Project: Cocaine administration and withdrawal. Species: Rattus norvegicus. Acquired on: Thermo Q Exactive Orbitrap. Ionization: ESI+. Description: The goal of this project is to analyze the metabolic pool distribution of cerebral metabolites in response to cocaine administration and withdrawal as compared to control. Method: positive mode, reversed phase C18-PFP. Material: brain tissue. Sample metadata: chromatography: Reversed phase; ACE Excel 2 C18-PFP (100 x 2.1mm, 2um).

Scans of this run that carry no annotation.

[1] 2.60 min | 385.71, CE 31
[
201.20;184
239.92;219
247.07;122
249.09;94
254.67;181
255.47;124
256.28;361
257.12;436
284.85;118
286.23;108
295.02;141
301.22;94
304.04;101
306.60;124
307.63;94
313.49;97
324.93;163
329.29;216
339.27;234
340.18;456
341.21;1000
342.19;598
349.15;124
350.01;135
352.98;197
353.92;200
356.09;121
357.95;95
363.02;148
364.34;97
366.46;267
367.17;850
368.12;583
369.14;291
376.06;360
377.08;202
]

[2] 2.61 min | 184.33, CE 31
[
109.16;89
110.11;1000
139.07;19
157.01;20
166.10;22
167.17;261
]

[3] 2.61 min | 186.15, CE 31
[
110.09;1000
111.10;80
139.15;14
156.86;28
167.06;318
168.10;38
]

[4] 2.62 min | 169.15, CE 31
[
139.15;11
141.11;14
150.19;252
151.12;1000
152.13;11
]

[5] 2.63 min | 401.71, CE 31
[
216.18;257
218.11;421
222.32;277
247.20;293
250.12;164
265.08;126
268.00;128
275.16;209
291.06;124
301.59;238
308.82;299
313.10;160
328.42;125
329.26;210
330.14;293
338.29;153
342.42;134
343.36;157
353.62;223
354.38;299
355.19;193
356.34;279
357.28;377
358.05;222
358.88;198
369.39;212
371.95;309
373.28;281
379.52;365
381.15;1000
382.43;441
383.17;631
384.07;948
385.08;562
387.13;490
391.54;292
]

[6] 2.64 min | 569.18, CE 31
[
176.25;13
194.26;11
195.31;12
223.14;1000
224.18;122
225.18;15
353.77;11
396.31;12
405.58;19
410.37;12
419.32;17
434.47;21
446.70;13
447.38;35
448.30;22
455.25;11
495.77;12
510.92;145
512.14;17
513.81;28
516.98;112
517.84;11
524.22;16
527.62;15
529.78;25
536.03;114
546.33;48
547.45;20
548.37;21
557.05;108
557.88;16
]

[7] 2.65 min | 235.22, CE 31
[
86.14;1000
87.19;32
]

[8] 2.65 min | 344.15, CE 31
[
327.18;1000
]

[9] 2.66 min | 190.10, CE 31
[
144.08;79
145.14;12
162.17;18
171.99;1000
173.07;90
190.06;229
]

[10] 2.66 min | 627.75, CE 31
[
201.20;562
229.16;293
260.14;184
315.04;93
357.31;161
384.23;127
385.29;113
402.08;121
413.26;85
430.03;326
431.13;96
447.26;125
457.56;91
465.28;108
470.23;100
514.21;89
541.29;143
556.05;240
556.69;802
558.12;285
566.79;108
569.31;154
578.87;262
582.40;738
585.41;94
586.33;85
599.11;160
602.65;314
603.53;82
605.01;203
606.68;245
608.90;82
614.35;674
615.80;95
618.59;1000
619.36;201
]

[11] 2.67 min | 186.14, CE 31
[
71.15;10
83.25;12
97.25;11
110.09;1000
111.14;72
114.24;11
120.01;13
121.16;14
123.15;99
125.35;24
126.15;68
128.10;13
138.33;22
139.09;77
140.17;79
141.15;27
142.06;12
143.05;34
144.17;11
149.14;40
150.30;18
151.17;57
152.90;27
154.03;26
155.04;16
157.06;117
158.10;38
159.06;15
167.04;585
168.26;266
169.05;380
170.09;68
]

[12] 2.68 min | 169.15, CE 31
[
123.13;10
141.15;23
150.19;285
151.10;1000
152.11;35
]

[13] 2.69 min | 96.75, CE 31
[
55.12;263
66.27;15
67.07;11
68.14;34
69.20;525
79.14;1000
97.07;106
]

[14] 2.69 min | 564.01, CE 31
[
237.18;202
312.35;399
313.47;44
336.35;81
361.98;81
404.49;60
417.14;145
425.08;174
425.69;290
462.39;477
465.40;48
468.09;338
473.81;165
480.69;51
481.55;44
482.57;228
493.44;122
499.27;122
500.11;57
502.52;298
505.09;564
510.91;1000
518.16;72
523.20;93
528.63;106
534.48;135
535.18;48
537.94;101
539.03;306
540.12;44
543.93;353
544.80;84
551.78;236
552.62;102
555.02;212
555.73;98
]

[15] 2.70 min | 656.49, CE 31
[
217.18;12
245.11;42
341.17;17
359.16;12
416.12;40
438.57;14
526.87;13
528.20;19
545.08;17
546.11;29
552.45;11
563.13;43
569.19;19
586.55;16
587.20;16
591.13;47
595.35;158
596.08;59
606.39;13
612.43;14
623.24;52
624.07;15
627.85;22
630.30;42
631.07;13
632.66;17
633.78;16
636.61;70
637.44;24
638.87;40
639.68;24
643.17;109
644.18;33
644.85;1000
646.05;30
647.47;96
]

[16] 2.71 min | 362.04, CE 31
[
344.12;1000
]

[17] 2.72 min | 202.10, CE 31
[
154.13;46
155.08;248
156.07;1000
157.06;49
184.01;37
184.98;85
]

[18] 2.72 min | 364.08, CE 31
[
345.17;501
346.09;1000
]

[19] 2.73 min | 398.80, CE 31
[
118.22;140
153.06;191
156.11;121
164.37;107
180.10;249
200.19;796
243.72;133
245.84;205
246.98;158
263.40;158
270.08;189
285.56;238
289.97;134
301.29;111
307.18;362
308.28;649
309.29;186
310.82;145
327.95;155
341.25;408
349.84;137
352.40;1000
353.16;568
354.31;322
355.38;132
362.39;134
363.44;170
367.15;154
370.36;220
380.14;563
381.06;270
382.21;395
384.09;219
384.94;166
385.73;150
399.11;126
]

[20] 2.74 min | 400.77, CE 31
[
116.13;15
154.06;125
155.39;24
156.12;82
196.20;14
200.00;1000
201.11;332
202.10;736
215.12;43
231.29;11
248.29;10
263.96;15
265.21;14
268.10;150
269.14;12
285.35;16
285.98;159
288.45;29
331.31;114
340.17;19
341.45;56
342.49;15
348.24;23
352.38;11
354.02;26
355.22;12
356.18;13
368.33;15
373.21;14
381.91;46
383.13;59
]

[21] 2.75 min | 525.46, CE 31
[
156.22;19
181.12;50
185.09;14
199.05;30
217.18;91
227.07;18
245.11;227
246.14;29
276.14;21
319.21;51
337.86;24
346.07;33
359.19;26
395.30;16
412.38;18
413.23;19
416.16;52
427.24;91
428.37;17
447.18;23
472.96;42
476.58;132
479.37;21
483.89;1000
484.88;35
495.55;39
500.23;42
501.32;14
502.45;27
504.52;18
506.34;24
507.36;17
511.59;765
514.80;227
515.60;186
518.04;47
]

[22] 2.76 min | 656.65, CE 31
[
217.23;20
245.08;33
319.29;11
359.25;10
416.22;25
500.25;14
518.20;23
526.49;11
528.19;10
545.15;18
546.17;35
563.12;55
564.25;14
569.31;48
586.72;23
591.11;36
595.47;251
596.32;22
612.29;14
618.94;15
623.28;62
627.69;44
630.37;42
631.12;18
632.96;10
636.58;42
638.87;54
640.18;11
643.21;81
644.15;47
644.86;1000
647.47;124
648.17;13
]

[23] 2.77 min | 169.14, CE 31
[
123.13;15
141.17;32
150.19;356
151.12;1000
152.10;165
]

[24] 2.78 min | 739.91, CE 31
[
235.10;234
236.21;65
263.08;296
334.18;64
449.13;85
526.70;46
550.41;38
569.41;38
578.30;117
606.43;53
618.55;38
623.22;74
628.01;57
644.64;810
645.35;443
663.98;165
665.09;110
669.65;446
670.35;238
674.24;1000
675.27;146
676.17;46
681.46;375
682.20;274
683.98;36
687.40;328
692.28;76
698.89;172
699.57;42
701.93;71
705.58;53
718.16;55
720.70;67
727.02;104
728.13;71
730.80;35
]

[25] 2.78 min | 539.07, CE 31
[
377.26;1000
]

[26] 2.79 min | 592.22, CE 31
[
235.26;333
236.23;31
263.09;251
264.11;59
334.25;35
356.18;48
370.20;44
382.11;67
399.40;40
417.21;32
426.00;97
427.16;84
429.89;158
431.14;114
434.85;72
440.10;101
447.38;31
448.93;239
457.16;60
472.08;74
483.90;1000
489.85;42
503.09;60
504.15;110
511.51;399
512.88;182
515.61;113
529.80;33
552.52;153
559.29;83
566.44;56
567.22;78
569.40;167
578.22;103
579.45;36
582.68;36
]

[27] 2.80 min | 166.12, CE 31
[
105.13;14
107.18;10
117.93;18
119.22;44
120.18;572
121.06;18
122.13;15
123.17;106
124.17;21
132.01;16
132.99;169
134.04;73
134.93;41
136.01;18
137.09;60
138.12;346
147.08;71
148.95;1000
]

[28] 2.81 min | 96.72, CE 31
[
55.18;397
67.31;125
69.09;863
69.84;24
79.04;1000
89.13;11
]

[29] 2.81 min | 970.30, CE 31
[
840.49;129
892.02;105
893.48;99
897.14;152
912.76;124
916.51;187
917.51;88
920.10;110
921.12;107
922.13;170
923.24;193
924.44;171
925.52;250
926.40;417
927.74;93
929.76;1000
930.89;179
932.99;102
935.21;111
936.26;102
937.16;276
938.42;246
939.97;469
940.83;401
941.58;101
943.58;999
944.34;806
945.22;97
947.19;447
948.25;96
950.59;104
953.99;162
954.64;116
955.63;160
957.54;414
959.51;359
]

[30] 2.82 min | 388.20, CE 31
[
371.22;1000
]

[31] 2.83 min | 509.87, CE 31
[
177.10;235
178.21;16
205.02;252
206.08;34
222.18;11
225.43;11
275.02;13
333.15;148
334.25;16
350.30;29
419.94;13
431.26;23
437.45;12
449.29;62
450.30;21
454.47;1000
455.40;19
456.08;22
458.84;738
459.93;13
460.71;12
461.72;12
473.51;12
475.04;12
479.67;13
488.44;23
490.97;29
492.06;25
493.16;42
493.89;21
495.43;30
497.23;30
499.77;16
501.03;95
]

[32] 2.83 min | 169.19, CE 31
[
123.16;16
137.08;12
141.17;32
150.17;367
151.12;1000
152.15;12
]

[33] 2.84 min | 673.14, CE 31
[
253.15;618
253.98;127
296.08;142
346.28;232
363.32;174
364.11;165
381.18;344
445.36;127
480.29;325
509.49;128
518.10;1000
567.61;441
578.88;222
581.24;117
582.27;167
592.56;550
593.64;224
594.92;149
621.61;935
622.56;255
630.30;479
630.96;428
643.09;128
644.11;932
644.84;142
652.83;162
653.64;123
656.23;173
657.14;654
658.01;400
659.58;276
660.34;142
662.12;255
663.08;250
664.16;849
665.39;244
]

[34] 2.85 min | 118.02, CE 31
[
72.12;1000
100.07;10
]

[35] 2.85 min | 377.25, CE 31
[
243.08;1000
244.10;127
334.22;11
359.14;129
360.25;32
]

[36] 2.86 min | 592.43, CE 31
[
181.17;42
217.13;140
245.02;323
359.08;67
416.21;108
484.00;159
510.30;47
518.27;40
522.74;46
526.74;88
528.27;90
531.25;558
532.20;78
536.28;41
545.13;52
546.13;84
547.11;49
553.27;125
554.38;57
558.19;45
559.08;1000
559.70;871
561.15;41
562.24;68
563.25;166
564.22;46
566.49;46
572.66;58
574.70;86
576.19;56
576.80;265
577.62;125
579.24;755
580.48;45
581.46;46
583.49;584
]

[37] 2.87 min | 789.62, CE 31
[
416.30;98
518.25;119
527.15;83
528.23;88
535.28;107
536.10;206
546.11;151
563.20;113
592.61;162
661.22;73
670.07;136
673.38;182
674.31;214
691.23;339
692.33;84
701.93;97
702.57;128
707.66;77
708.30;608
725.18;248
737.71;88
738.74;135
739.60;108
743.62;237
744.75;399
745.57;265
751.16;322
752.27;83
755.08;87
760.55;108
761.32;116
771.60;109
772.45;77
773.88;93
777.35;537
778.10;1000
]

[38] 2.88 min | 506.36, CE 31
[
177.09;311
178.06;27
205.02;252
206.11;27
225.26;14
315.28;14
333.14;177
334.21;34
350.17;32
446.50;27
448.27;12
449.36;50
450.93;1000
453.21;15
455.28;989
456.35;13
462.09;12
467.79;12
484.43;28
487.37;13
488.37;87
489.32;17
490.28;15
492.15;67
493.25;50
493.90;19
495.05;35
495.71;21
497.65;149
498.58;13
]

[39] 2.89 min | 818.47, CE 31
[
278.04;44
377.21;55
460.17;80
461.21;51
478.21;120
542.19;63
549.33;42
559.24;145
560.09;98
569.33;55
577.19;137
613.18;57
630.32;84
644.71;601
645.54;75
648.28;45
681.51;168
682.39;59
687.53;105
736.45;114
755.29;244
755.92;190
763.47;135
764.23;110
765.05;39
767.80;45
768.44;1000
769.85;48
788.63;39
793.39;401
794.04;167
795.27;40
796.87;40
804.95;81
807.01;41
807.92;52
]

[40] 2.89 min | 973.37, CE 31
[
892.53;125
894.50;98
896.89;125
899.98;161
907.28;203
919.65;134
920.53;143
921.30;92
923.46;183
924.34;195
925.49;212
926.56;211
927.56;117
928.76;334
929.57;226
930.30;116
932.58;760
933.43;176
936.55;94
938.06;153
939.35;259
940.43;208
941.36;94
942.90;524
943.81;367
944.70;154
945.75;91
946.52;1000
947.42;377
950.24;324
955.17;113
957.13;180
960.26;248
961.22;102
961.84;121
962.52;320
]
